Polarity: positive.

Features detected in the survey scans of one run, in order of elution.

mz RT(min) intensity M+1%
391.291 10.56 1.1e1 -
298.876 10.56 9.1e0 -
140.954 10.58 3.0e1 -
181.936 10.58 1.5e1 -
184.933 10.58 1.5e1 -
147.936 10.58 1.2e1 -
124.966 10.58 9.7e0 -
171.154 10.58 5.1e0 -
149.989 10.58 4.1e0 -
195.998 10.58 4.1e0 -
185.932 10.59 1.7e1 -
149.934 10.59 1.3e1 -
100.439 10.59 5.1e0 -
125.971 10.61 2.4e1 -
102.010 10.61 8.8e0 -
128.953 10.61 8.1e0 -
252.871 10.63 1.3e1 -
130.969 10.63 7.1e0 -
108.967 10.64 1.5e1 -
135.974 10.66 2.2e1 -
109.973 10.66 1.6e1 -
153.967 10.66 1.2e1 -
119.963 10.66 1.1e1 -
112.962 10.68 1.0e1 -
178.998 10.70 1.4e1 -
100.218 10.70 5.1e0 -
391.290 10.71 1.2e1 -
223.068 10.71 9.1e0 -
128.960 10.71 9.1e0 -
215.892 10.71 4.1e0 -
135.977 10.73 2.4e1 -
124.962 10.73 9.1e0 -
102.096 10.73 5.1e0 -
142.995 10.75 2.3e1 -
141.994 10.75 1.9e1 -
140.961 10.76 3.1e1 -
125.967 10.76 1.8e1 -
161.976 10.76 6.1e0 -
297.093 10.78 2.1e1 -
100.958 10.80 1.5e1 -
110.974 10.80 1.3e1 -
243.895 10.81 2.7e1 -
158.011 10.81 7.8e0 -
187.928 10.85 2.1e1 -
281.061 10.85 1.0e1 -
178.996 10.87 1.1e1 -
181.934 10.87 1.0e1 -
103.969 10.87 7.1e0 -
155.979 10.87 7.1e0 -
241.892 10.88 1.5e1 -
106.908 10.88 4.1e0 -
100.961 10.90 1.7e1 -
158.007 10.90 1.0e1 -
156.997 10.90 1.0e1 -
102.509 10.92 1.5e1 -
153.134 10.92 1.1e1 -
112.960 10.92 1.0e1 -
254.866 10.92 5.1e0 -
285.921 10.93 6.1e0 -
284.926 10.93 4.1e0 -
185.926 10.95 1.7e1 -
250.872 10.95 1.6e1 -
181.929 10.95 1.3e1 -
111.522 10.97 9.1e0 -
156.992 10.97 8.1e0 -
201.990 10.97 4.1e0 -
103.964 10.98 1.0e1 -
102.084 11.00 6.1e0 -
244.894 11.02 8.1e0 -
102.098 11.02 6.1e0 -
304.857 11.02 4.1e0 -
101.073 11.04 2.1e1 -
147.962 11.04 1.0e1 -
211.435 11.04 8.1e0 -
102.013 11.04 7.1e0 -
114.973 11.05 1.1e1 -
113.017 11.05 1.1e1 -
185.993 11.05 6.9e0 -
100.869 11.05 5.6e0 -
116.965 11.07 8.1e0 -
101.418 11.07 3.0e0 -
174.960 11.09 6.1e0 -
111.525 11.10 1.3e1 -
128.033 11.10 7.1e0 -
109.518 11.10 5.1e0 -
108.908 11.10 5.1e0 -
139.995 11.12 3.0e1 -
100.628 11.12 5.1e0 -
241.895 11.14 1.4e1 -
202.430 11.14 6.1e0 -
297.091 11.15 1.1e1 -
144.963 11.15 1.0e1 -
133.940 11.15 5.1e0 -
250.871 11.17 1.4e1 -
313.922 11.17 1.1e1 -
130.973 11.17 8.1e0 -
102.093 11.17 5.1e0 -
113.016 11.21 7.5e0 -
179.074 11.21 5.1e0 -
189.930 11.22 9.1e0 -
295.888 11.22 7.1e0 -
158.002 11.22 5.1e0 -
100.422 11.22 4.1e0 -
391.296 11.24 1.4e1 -
252.875 11.24 1.2e1 -
245.890 11.26 1.4e1 -
297.091 11.26 1.1e1 -
223.997 11.26 8.1e0 -
281.907 11.26 4.1e0 -
398.807 11.26 3.0e0 -
313.910 11.27 1.2e1 -
283.864 11.27 4.3e0 -
114.076 11.27 4.1e0 -
102.955 11.29 4.1e0 -
108.519 11.31 1.2e1 -
112.960 11.31 9.1e0 -
128.954 11.32 7.1e0 -
103.968 11.32 6.1e0 -
187.934 11.36 3.2e1 -
101.075 11.36 1.7e1 -
184.934 11.36 1.4e1 -
100.288 11.36 3.0e0 -
185.931 11.39 1.7e1 -
161.969 11.39 8.9e0 -
135.978 11.41 1.8e1 -
250.866 11.41 1.3e1 -
118.967 11.41 7.7e0 -
140.957 11.43 2.4e1 -
142.995 11.43 2.2e1 -
245.886 11.43 1.7e1 -
100.967 11.44 1.5e1 -
267.906 11.44 1.4e1 -
252.866 11.44 9.1e0 -
187.992 11.44 5.1e0 -
111.522 11.46 1.0e1 -
113.021 11.48 1.2e1 -
306.905 11.48 1.0e1 -
100.091 11.48 7.1e0 -
110.021 11.48 4.1e0 -
283.278 11.48 3.0e0 -
153.135 11.49 9.1e0 -
100.962 11.51 2.1e1 -
146.964 11.51 8.1e0 -
188.987 11.51 6.1e0 -
108.911 11.51 5.1e0 -
100.443 11.51 3.0e0 -
158.967 11.55 3.0e1 -
140.954 11.55 2.0e1 -
293.895 11.55 1.4e1 -
179.070 11.55 5.1e0 -
101.079 11.56 1.9e1 -
114.962 11.56 1.7e1 -
108.966 11.56 1.4e1 -
112.960 11.56 7.1e0 -
184.933 11.58 1.9e1 -
102.012 11.58 6.1e0 -
250.869 11.60 1.9e1 -
244.890 11.60 9.1e0 -
313.913 11.61 1.1e1 -
258.895 11.61 6.1e0 -
265.891 11.61 5.1e0 -
291.896 11.63 1.3e1 -
391.297 11.63 1.1e1 -
124.964 11.63 9.7e0 -
109.519 11.63 5.1e0 -
187.931 11.65 2.5e1 -
128.034 11.65 1.1e1 -
118.967 11.66 1.1e1 -
103.967 11.66 1.0e1 -
211.438 11.66 8.1e0 -
142.997 11.68 1.9e1 -
111.522 11.68 1.2e1 -
181.929 11.68 1.2e1 -
112.520 11.68 8.1e0 -
102.092 11.70 5.1e0 -
256.908 11.72 6.1e0 -
137.969 11.73 2.5e1 -
161.980 11.73 9.1e0 -
223.998 11.73 8.1e0 -
188.980 11.73 7.1e0 -
102.017 11.75 5.3e0 -
109.513 11.75 4.1e0 -
100.959 11.77 2.3e1 -
306.896 11.77 5.1e0 -
153.965 11.78 1.8e1 -
160.956 11.78 5.1e0 -
241.888 11.80 1.3e1 -
153.132 11.80 7.1e0 -
186.987 11.82 2.8e1 -
101.073 11.82 2.0e1 -
156.996 11.83 1.6e1 -
185.928 11.83 1.6e1 -
293.890 11.83 1.5e1 -
616.478 11.83 1.2e1 -
101.102 11.83 6.4e0 -
102.094 11.83 4.1e0 -
187.935 11.85 1.7e1 -
211.435 11.85 6.1e0 -
108.965 11.87 1.3e1 -
103.971 11.87 6.1e0 -
137.971 11.89 2.1e1 -
114.960 11.89 1.3e1 -
106.916 11.89 4.1e0 -
572.457 11.90 1.8e1 -
113.019 11.90 1.0e1 -
112.521 11.90 9.1e0 -
100.133 11.90 7.8e0 -
100.747 11.90 5.1e0 -
102.011 11.90 4.1e0 -
528.426 11.92 3.1e1 -
178.996 11.92 1.1e1 -
119.963 11.94 1.5e1 -
181.929 11.94 1.3e1 -
454.383 11.94 1.1e1 -
498.423 11.94 8.1e0 -
586.465 11.94 4.1e0 -
182.968 11.95 2.7e1 -
396.347 11.95 1.7e1 -
189.936 11.95 9.1e0 -
141.002 11.97 3.2e1 -
440.371 11.97 2.6e1 -
108.518 11.97 1.4e1 -
441.367 11.97 1.4e1 -
103.964 11.97 9.1e0 -
124.960 11.97 7.1e0 -
573.451 11.99 7.1e0 -
106.909 11.99 5.1e0 -
140.955 12.00 1.3e1 -
111.523 12.00 1.3e1 -
391.297 12.00 1.2e1 -
112.960 12.00 1.0e1 -
335.288 12.02 1.1e1 -
179.075 12.02 7.3e0 -
100.800 12.04 5.6e0 -
126.970 12.04 5.1e0 -
114.965 12.06 1.9e1 -
100.962 12.06 1.8e1 -
149.938 12.06 8.3e0 -
161.970 12.06 6.1e0 -
285.919 12.06 6.1e0 -
186.985 12.11 3.0e1 -
142.996 12.11 2.3e1 -
183.970 12.11 9.1e0 -
170.104 12.12 5.1e0 -
106.913 12.12 5.1e0 -
149.027 12.14 9.1e0 -
111.526 12.16 1.1e1 -
141.963 12.17 2.9e1 -
108.519 12.19 1.2e1 -
185.994 12.19 7.1e0 -
440.378 12.21 1.3e1 -
124.963 12.21 1.1e1 -
100.182 12.21 3.0e0 -
119.964 12.23 1.0e1 -
161.979 12.23 7.1e0 -
178.997 12.23 6.1e0 -
265.904 12.23 4.1e0 -
184.933 12.26 1.5e1 -
313.910 12.28 1.0e1 -
528.427 12.28 1.0e1 -
146.963 12.28 7.1e0 -
171.156 12.28 6.1e0 -
158.969 12.29 2.0e1 -
102.510 12.29 1.4e1 -
221.095 12.29 7.1e0 -
100.859 12.29 4.1e0 -
154.972 12.31 2.0e1 -
110.978 12.31 5.9e0 -
125.970 12.33 1.0e1 -
171.150 12.33 7.1e0 -
100.777 12.33 6.1e0 -
100.085 12.34 7.5e0 -
291.893 12.36 2.1e1 -
147.957 12.36 1.7e1 -
156.995 12.40 1.1e1 -
128.955 12.40 5.1e0 -
182.971 12.41 2.9e1 -
241.891 12.41 1.5e1 -
100.883 12.41 3.0e0 -
245.892 12.43 1.3e1 -
295.894 12.43 7.0e0 -
111.523 12.45 9.6e0 -
102.096 12.45 5.1e0 -
100.962 12.48 1.6e1 -
153.135 12.48 9.1e0 -
146.984 12.48 4.9e0 -
185.930 12.50 1.9e1 -
126.972 12.50 4.1e0 -
381.095 12.51 2.3e1 -
141.964 12.53 2.5e1 -
205.095 12.53 2.4e1 -
219.998 12.53 1.7e1 -
383.092 12.55 9.1e0 -
124.964 12.55 5.1e0 -
276.062 12.57 2.1e1 -
440.369 12.57 8.1e0 -
182.967 12.58 2.8e1 -
224.002 12.58 1.4e1 -
108.968 12.58 5.1e0 -
109.971 12.60 1.2e1 -
284.922 12.60 1.0e1 -
189.934 12.60 9.1e0 -
113.016 12.60 5.1e0 -
140.957 12.62 1.4e1 -
119.963 12.63 1.0e1 -
125.969 12.63 7.1e0 -
128.039 12.63 6.1e0 -
100.963 12.67 1.8e1 -
223.991 12.67 1.4e1 -
103.966 12.67 1.4e1 -
250.865 12.67 1.3e1 -
112.966 12.67 5.1e0 -
142.995 12.68 2.3e1 -
111.522 12.68 9.1e0 -
189.926 12.68 4.1e0 -
512.421 12.70 6.1e0 -
116.977 12.70 5.9e0 -
484.396 12.70 5.8e0 -
100.066 12.72 7.1e0 -
313.912 12.74 1.2e1 -
252.868 12.75 1.3e1 -
100.109 12.75 5.1e0 -
141.993 12.77 1.6e1 -
181.930 12.77 1.2e1 -
440.371 12.77 6.1e0 -
114.076 12.77 3.0e0 -
125.974 12.79 8.1e0 -
140.957 12.80 1.7e1 -
241.890 12.80 1.5e1 -
102.101 12.80 9.7e0 -
187.932 12.82 1.5e1 -
116.969 12.82 1.3e1 -
528.433 12.82 7.8e0 -
102.956 12.84 4.8e0 -
112.965 12.85 1.1e1 -
171.153 12.85 8.1e0 -
154.969 12.87 1.2e1 -
109.516 12.87 6.1e0 -
281.250 12.87 3.0e0 -
135.976 12.89 1.9e1 -
297.093 12.89 1.4e1 -
185.931 12.89 1.0e1 -
254.867 12.91 1.1e1 -
174.966 12.91 6.1e0 -
112.521 12.92 9.3e0 -
252.873 12.94 1.6e1 -
241.886 12.94 1.5e1 -
156.996 12.94 1.2e1 -
100.251 12.94 5.1e0 -
103.970 12.97 1.0e1 -
100.291 12.97 5.1e0 -
100.354 12.97 3.2e0 -
291.902 13.02 1.6e1 -
140.953 13.02 1.2e1 -
181.927 13.02 9.2e0 -
118.969 13.02 6.7e0 -
142.994 13.06 2.3e1 -
158.964 13.08 1.3e1 -
102.100 13.08 5.1e0 -
100.137 13.08 4.1e0 -
528.426 13.08 3.0e0 -
101.074 13.09 2.3e1 -
141.995 13.09 1.6e1 -
283.270 13.09 8.2e0 -
139.993 13.13 3.0e1 -
223.996 13.13 1.7e1 -
286.916 13.13 4.1e0 -
102.511 13.14 1.2e1 -
102.009 13.14 6.1e0 -
187.932 13.16 1.8e1 -
137.968 13.16 1.5e1 -
252.862 13.16 1.3e1 -
245.889 13.18 2.0e1 -
185.992 13.18 8.1e0 -
250.869 13.19 1.5e1 -
267.908 13.19 7.1e0 -
174.962 13.19 5.1e0 -
795.539 13.19 3.0e0 -
135.977 13.21 1.4e1 -
128.035 13.21 7.1e0 -
313.917 13.23 1.6e1 -
241.887 13.23 1.3e1 -
790.608 13.23 8.3e0 -
285.928 13.23 3.0e0 -
186.985 13.25 2.2e1 -
297.095 13.25 1.0e1 -
154.970 13.25 9.1e0 -
142.991 13.26 2.0e1 -
391.297 13.26 1.4e1 -
142.999 13.28 1.9e1 -
614.501 13.28 1.0e1 -
284.919 13.28 9.1e0 -
526.442 13.30 1.2e1 -
158.965 13.30 1.0e1 -
118.969 13.30 5.6e0 -
184.929 13.31 9.1e0 -
482.416 13.33 1.2e1 -
116.976 13.33 9.1e0 -
160.956 13.33 4.1e0 -
153.961 13.35 1.0e1 -
